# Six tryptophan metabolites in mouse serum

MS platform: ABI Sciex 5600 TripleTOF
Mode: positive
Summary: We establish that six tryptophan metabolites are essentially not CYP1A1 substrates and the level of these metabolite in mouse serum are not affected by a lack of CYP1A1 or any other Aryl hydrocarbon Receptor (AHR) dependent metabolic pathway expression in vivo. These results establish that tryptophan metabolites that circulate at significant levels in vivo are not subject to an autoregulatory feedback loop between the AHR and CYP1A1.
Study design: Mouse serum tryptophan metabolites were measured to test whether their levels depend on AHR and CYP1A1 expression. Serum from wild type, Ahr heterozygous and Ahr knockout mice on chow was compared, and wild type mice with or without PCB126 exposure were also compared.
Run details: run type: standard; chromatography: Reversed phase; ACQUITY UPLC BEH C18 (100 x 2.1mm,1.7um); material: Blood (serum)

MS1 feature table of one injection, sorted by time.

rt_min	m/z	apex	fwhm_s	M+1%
17.05	243.8855	9.6e2	39	-
17.09	833.6499	1.8e3	39	-
17.09	839.5617	1.6e3	28	-
17.09	785.0733	1.5e3	18	-
17.09	772.5737	1.0e3	39	-
17.14	783.5677	1.4e4	210	-
17.14	339.1821	3.1e3	181	-
17.14	850.5514	2.1e3	28	-
17.14	752.5555	1.5e3	54	-
17.14	838.5509	9.7e2	18	-
17.18	744.5514	7.3e3	192	47
17.18	769.5877	3.1e3	88	-
17.18	754.5730	2.8e3	73	68
17.18	813.5603	2.1e3	23	-
17.18	894.9945	2.0e3	65	-
17.18	823.5962	1.1e3	26	-
17.18	833.0775	9.8e2	39	-
17.18	407.2573	8.8e2	23	-
17.22	772.6181	3.4e3	80	-
17.22	776.5566	2.6e3	148	72
17.22	818.8528	2.6e3	67	55
17.22	822.0755	1.7e3	16	-
17.22	815.5559	1.4e3	18	-
17.22	828.0670	1.0e3	23	-
17.22	840.5806	8.6e2	28	-
17.27	813.6160	4.8e4	342	-
17.27	796.6180	5.5e3	256	-
17.27	825.6244	2.0e3	28	-
17.27	479.3309	1.9e3	98	-
17.27	821.6255	1.9e3	39	-
17.27	828.5542	1.2e3	16	-
17.27	819.5909	1.1e3	36	-
17.31	814.0483	1.9e3	73	-
17.31	434.2664	1.8e3	44	-
17.31	860.6119	1.6e3	155	-
17.31	851.5519	1.5e3	8	-
17.31	821.0752	1.4e3	10	-
17.35	792.5512	4.5e3	174	-
17.35	780.5867	2.0e3	10	-
17.35	771.5884	1.8e3	47	-
17.35	803.6209	1.1e3	36	-
17.35	413.2709	1.0e3	23	-
17.35	852.0671	9.3e2	16	-
17.40	884.4996	1.1e3	31	-
17.40	340.1857	1.1e3	44	-
17.40	731.5748	1.0e3	36	-
17.44	796.5750	1.6e3	34	100
17.44	820.8791	1.4e3	31	-
17.44	859.5978	1.4e3	16	-
17.44	397.1804	1.3e3	13	-
17.44	783.0654	9.2e2	80	-
17.48	790.6170	1.7e3	28	-
17.48	819.8623	1.7e3	26	-
17.48	817.5526	1.2e3	23	-
17.48	718.5393	1.0e3	21	-
17.48	422.2699	9.7e2	41	-
17.48	353.1553	9.6e2	49	-
17.48	909.5090	8.7e2	16	-
17.53	768.5768	4.1e3	49	-
17.53	399.7686	2.4e3	184	-
17.53	770.5904	2.2e3	39	-
17.53	813.5488	2.0e3	28	-
17.53	802.6190	2.0e3	80	-
17.53	758.1758	1.5e3	28	-
17.53	795.7381	1.2e3	54	-
17.53	863.6361	9.7e2	34	-
17.53	821.5938	9.5e2	13	-
17.57	808.0746	1.4e3	83	-
17.57	773.6647	1.2e3	21	-
17.57	889.5297	1.0e3	28	-
17.57	821.6352	9.6e2	26	-
17.61	834.0849	1.2e3	26	-
17.61	309.1302	1.2e3	39	-
17.61	803.0505	1.0e3	16	-
17.61	828.5571	9.2e2	16	-
17.61	844.5200	8.8e2	13	-
17.66	778.5715	5.5e3	272	-
17.66	433.7632	2.4e3	150	-
17.66	823.6355	1.5e3	49	-
17.66	932.5039	1.5e3	129	-
17.66	814.0518	1.4e3	78	-
17.66	282.2781	1.3e3	18	-
17.66	708.5124	9.7e2	18	-
17.70	822.5983	1.6e3	36	-
17.70	850.5560	1.5e3	18	77
17.70	815.5458	1.2e3	26	-
17.70	839.5753	1.1e3	26	-
17.70	784.0807	1.1e3	62	-
17.70	890.5287	1.1e3	18	-
17.70	759.1720	8.7e2	21	-
17.74	811.6606	1.6e4	10	-
17.74	807.5700	2.1e3	52	-
17.74	827.5800	1.7e3	21	-
17.74	397.8330	1.7e3	142	38
17.74	730.5707	1.4e3	109	-
17.74	839.0566	9.4e2	54	-
17.79	848.6114	1.9e3	13	-
17.79	758.5692	1.8e3	67	60
17.79	839.6310	1.3e3	23	-
17.79	830.5747	1.1e3	23	-
17.83	801.6160	4.9e3	233	-
17.83	775.6016	2.6e3	153	-
17.83	842.5993	1.3e3	26	-
17.83	436.7717	1.2e3	28	-
17.83	840.0668	1.2e3	65	-
17.87	793.5552	2.4e3	83	-
17.87	883.4904	1.4e3	18	-
17.87	790.6059	1.4e3	21	-
17.87	933.5084	1.2e3	21	-
17.87	846.6413	1.1e3	36	-
17.87	391.7797	8.6e2	13	-
17.92	795.5714	2.5e3	28	-
17.92	825.6129	2.1e3	60	-
17.92	821.0793	1.1e3	13	-
17.92	435.7687	1.0e3	85	-
17.96	363.1741	1.3e3	23	-
17.96	854.6261	1.2e3	28	-
18.00	758.1604	1.9e3	28	-
18.00	682.3666	1.6e3	16	-
18.00	319.1612	1.5e3	67	-
18.00	815.5612	1.4e3	31	-
18.00	781.5950	1.4e3	16	-
18.00	876.5720	1.1e3	13	-
18.00	819.5976	9.8e2	23	-
18.00	400.7711	9.2e2	36	-
18.04	660.3061	3.9e3	215	-
18.04	637.3013	2.9e3	10	38
18.09	815.6230	3.7e3	202	-
18.09	827.0557	1.2e3	23	-
18.09	898.1699	8.7e2	23	-
18.09	884.5093	8.6e2	23	-
18.13	834.0906	1.3e3	36	-
18.13	766.5328	1.2e3	83	-
18.13	798.6311	1.2e3	21	-
18.13	816.0543	1.1e3	44	-
18.17	746.5584	1.4e3	54	-
18.17	809.0701	9.5e2	28	-
18.17	808.0291	9.3e2	18	-
18.22	789.0449	1.2e3	44	-
18.22	759.5737	9.6e2	13	-
18.22	884.4986	8.6e2	28	-
18.26	811.6021	3.5e5	18	-
18.26	802.0525	1.2e3	75	-
18.26	827.5571	8.8e2	34	-
18.30	434.7658	2.3e3	124	-
18.30	850.5509	9.5e2	34	-
18.35	822.6146	3.3e3	16	-
18.35	457.3485	2.6e3	28	25
18.35	770.5678	1.1e3	41	-
18.35	496.4194	8.9e2	28	-
18.39	840.5675	1.3e3	23	79
18.39	795.6036	1.3e3	57	-
18.39	797.0798	1.1e3	21	-
18.39	934.5147	1.1e3	28	-
18.39	781.5969	1.1e3	49	-
18.39	819.6028	9.8e2	18	-
18.48	825.6182	1.9e3	78	42
18.48	883.4990	1.1e3	62	-
18.48	846.6307	1.0e3	21	-
18.48	823.5989	9.4e2	54	-
18.48	851.5538	8.8e2	23	-
18.52	814.6192	1.3e4	280	-
18.52	814.5600	1.9e3	49	-
18.52	435.2655	1.3e3	80	-
18.56	501.3739	1.8e3	28	-
18.56	823.6222	1.7e3	23	-
18.56	748.6018	1.4e3	31	-
18.56	816.6214	1.3e3	21	-
18.61	848.6155	1.4e3	39	-
18.61	828.6132	1.3e3	49	-
18.61	833.6447	1.0e3	41	-
18.61	781.5770	9.8e2	41	-
18.65	812.6120	2.3e5	140	-
18.65	810.5984	2.2e5	186	-
18.65	822.6338	2.3e3	23	-
18.65	361.1667	1.2e3	91	-
18.65	413.3224	1.0e3	31	-
18.65	854.6232	9.6e2	26	59
18.65	935.5182	9.6e2	41	-
18.69	798.6002	2.3e3	60	-
18.69	794.6004	1.8e3	106	-
18.69	821.5850	1.1e3	52	-
18.74	800.6128	8.2e3	275	-
18.74	768.5556	3.3e3	31	-
18.78	862.6272	1.4e3	70	-
18.78	771.6059	1.3e3	54	-
18.78	897.1083	1.2e3	54	-
18.78	848.6046	9.3e2	23	-
18.82	759.6309	2.2e3	54	-
18.82	748.5872	1.2e3	39	55
18.82	941.7032	1.1e3	34	-
18.82	839.0600	1.1e3	28	-
18.86	780.5829	2.0e3	28	-
18.86	827.6297	1.1e3	28	-
18.86	426.2856	9.9e2	47	-
18.91	840.0736	9.5e2	18	-
18.95	822.5943	2.5e3	31	-
18.95	425.2781	1.8e3	28	-
18.95	413.2767	9.7e2	52	-
18.99	832.5794	2.0e4	145	54
